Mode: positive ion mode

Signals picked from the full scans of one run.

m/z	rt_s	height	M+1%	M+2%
113.016	971	3.1e1	-	-
665.654	972	5.8e1	-	-
543.514	972	3.5e1	-	-
110.017	972	3.6e1	-	-
112.518	972	3.0e1	-	-
384.343	972	2.2e1	-	-
555.554	973	6.9e1	-	-
484.483	973	5.6e1	-	-
573.497	973	4.7e1	-	-
674.658	973	8.7e1	-	-
670.628	973	6.3e1	-	-
704.693	974	7.3e1	-	-
627.596	974	4.4e1	-	-
509.476	974	3.1e1	-	-
673.624	975	5.4e1	-	-
443.302	975	2.5e1	-	-
496.478	975	7.2e1	-	-
654.552	976	3.6e1	-	-
146.980	976	5.0e1	-	-
521.495	976	3.9e1	-	-
693.680	976	3.2e1	-	-
743.642	976	1.8e1	-	-
532.476	977	7.3e1	-	-
629.567	977	5.3e1	-	-
716.677	977	4.0e1	-	-
712.653	977	3.4e1	-	-
553.545	977	8.7e1	-	-
103.961	977	3.4e1	-	-
504.452	977	2.8e1	-	-
100.506	978	3.0e1	-	-
690.677	978	7.5e1	-	-
732.739	978	4.8e1	-	-
742.695	978	4.1e1	-	-
399.297	978	3.6e1	-	-
671.638	979	4.5e1	-	-
129.987	979	3.3e1	-	-
656.595	980	6.6e1	-	-
557.589	980	2.1e1	-	-
498.495	980	7.3e1	-	-
675.614	980	4.7e1	-	-
111.519	980	3.9e1	-	-
583.599	981	7.0e1	-	-
679.687	981	5.5e1	-	-
560.516	981	8.7e1	-	-
702.686	981	6.3e1	-	-
770.701	981	1.9e1	-	-
530.859	982	1.4e1	-	-
406.329	982	8.8e1	-	-
678.674	982	8.2e1	-	-
184.987	982	7.8e1	-	-
510.498	983	8.8e1	-	-
690.660	983	6.9e1	-	-
659.615	983	4.6e1	-	-
105.956	983	1.2e1	-	-
692.702	983	6.8e1	-	-
700.667	983	6.8e1	-	-
140.999	983	3.3e1	-	-
469.923	983	3.2e1	-	-
508.480	984	7.5e1	-	-
430.915	984	6.7e1	-	-
146.984	984	6.1e1	-	-
429.306	984	1.8e1	-	-
600.565	984	8.1e1	-	-
484.483	984	5.5e1	-	-
715.669	984	3.1e1	-	-
111.522	984	2.5e1	-	-
663.432	984	1.7e1	-	-
532.481	985	5.8e1	-	-
520.482	985	7.6e1	-	-
619.601	985	7.4e1	-	-
586.530	985	7.1e1	-	-
110.015	985	2.8e1	-	-
758.759	985	2.6e1	-	-
525.518	986	5.7e1	-	-
399.319	986	3.6e1	-	-
158.968	987	6.6e1	-	-
496.455	987	4.0e1	-	-
519.451	987	3.7e1	-	-
605.898	987	2.8e1	-	-
587.516	987	4.8e1	-	-
143.960	987	2.7e1	-	-
510.489	988	7.5e1	-	-
702.681	988	6.9e1	-	-
701.652	988	4.2e1	-	-
624.204	988	3.7e1	-	-
672.629	988	8.3e1	-	-
651.652	988	7.2e1	-	-
539.514	988	5.4e1	-	-
146.978	988	4.9e1	-	-
470.459	988	3.5e1	-	-
705.741	988	2.7e1	-	-
605.567	989	8.6e1	-	-
532.475	989	6.0e1	-	-
734.769	989	4.4e1	-	-
690.683	989	7.8e1	-	-
649.632	989	5.7e1	-	-
413.258	989	4.0e1	-	-
656.609	990	6.1e1	-	-
615.561	990	5.4e1	-	-
640.625	990	7.5e1	-	-
599.517	990	4.7e1	-	-
688.659	991	7.8e1	-	-
518.472	991	4.5e1	-	-
679.647	991	4.2e1	-	-
508.487	991	6.6e1	-	-
146.981	991	6.5e1	-	-
561.509	991	4.9e1	-	-
265.963	992	8.7e1	-	-
551.529	992	8.0e1	-	-
612.600	992	7.8e1	-	-
736.760	992	1.5e1	-	-
494.472	992	5.0e1	-	-
629.564	992	4.5e1	-	-
517.424	992	3.9e1	-	-
668.662	992	3.7e1	-	-
601.527	993	4.8e1	-	-
427.337	993	2.6e1	-	-
454.436	993	2.4e1	-	-
544.491	993	5.0e1	-	-
112.015	993	4.5e1	-	-
694.696	994	5.7e1	-	-
184.985	994	5.3e1	-	-
734.756	994	4.7e1	-	-
645.620	994	5.1e1	-	-
484.468	994	4.5e1	-	-
702.894	994	3.5e1	-	-
555.553	995	6.5e1	-	-
744.709	995	2.6e1	-	-
571.455	995	2.3e1	-	-
149.943	995	2.0e1	-	-
549.509	996	5.7e1	-	-
687.611	996	2.9e1	-	-
556.560	997	6.8e1	-	-
115.090	997	6.8e1	-	-
586.528	997	6.5e1	-	-
496.477	997	6.7e1	-	-
676.663	998	8.1e1	-	-
651.655	998	6.7e1	-	-
647.619	998	6.2e1	-	-
583.563	998	4.8e1	-	-
809.834	998	2.5e1	-	-
614.560	998	8.1e1	-	-
551.536	998	7.4e1	-	-
702.674	998	5.0e1	-	-
716.711	998	4.2e1	-	-
102.090	998	3.2e1	-	-
738.683	998	2.7e1	-	-
635.614	999	7.9e1	-	-
600.543	999	7.8e1	-	-
670.616	999	6.5e1	-	-
659.596	999	4.6e1	-	-
523.511	1000	4.9e1	-	-
528.513	1000	3.5e1	-	-
401.933	1000	2.7e1	-	-
579.556	1000	8.5e1	-	-
736.785	1000	1.9e1	-	-
591.552	1001	6.7e1	-	-
533.460	1001	5.3e1	-	-
511.507	1001	4.7e1	-	-
146.982	1001	4.6e1	-	-
490.432	1001	2.3e1	-	-
476.411	1001	2.2e1	-	-
698.644	1002	5.4e1	-	-
112.018	1002	2.0e1	-	-
512.500	1003	7.1e1	-	-
530.822	1003	3.2e1	-	-
560.492	1004	5.7e1	-	-
613.502	1004	3.0e1	-	-
528.535	1005	4.9e1	-	-
690.686	1006	8.3e1	-	-
362.926	1006	7.0e1	-	-
570.550	1006	6.2e1	-	-
719.686	1006	3.1e1	-	-
621.602	1006	8.1e1	-	-
693.695	1006	5.1e1	-	-
533.475	1006	5.1e1	-	-
677.655	1006	4.9e1	-	-
129.992	1006	4.4e1	-	-
716.645	1006	3.0e1	-	-
443.327	1007	4.4e1	-	-
514.538	1007	3.5e1	-	-
663.663	1007	7.3e1	-	-
651.640	1007	7.2e1	-	-
484.479	1007	4.0e1	-	-
695.719	1007	3.0e1	-	-
549.514	1008	7.2e1	-	-
642.581	1008	6.6e1	-	-
538.170	1009	8.4e1	-	-
665.666	1009	5.9e1	-	-
482.472	1009	4.5e1	-	-
742.705	1009	3.4e1	-	-
508.483	1010	7.6e1	-	-
598.569	1010	7.2e1	-	-
102.086	1010	4.2e1	-	-
488.401	1010	2.9e1	-	-
626.591	1010	7.8e1	-	-
680.675	1010	7.6e1	-	-
575.497	1010	7.2e1	-	-
591.610	1010	3.6e1	-	-
566.886	1011	6.1e1	-	-
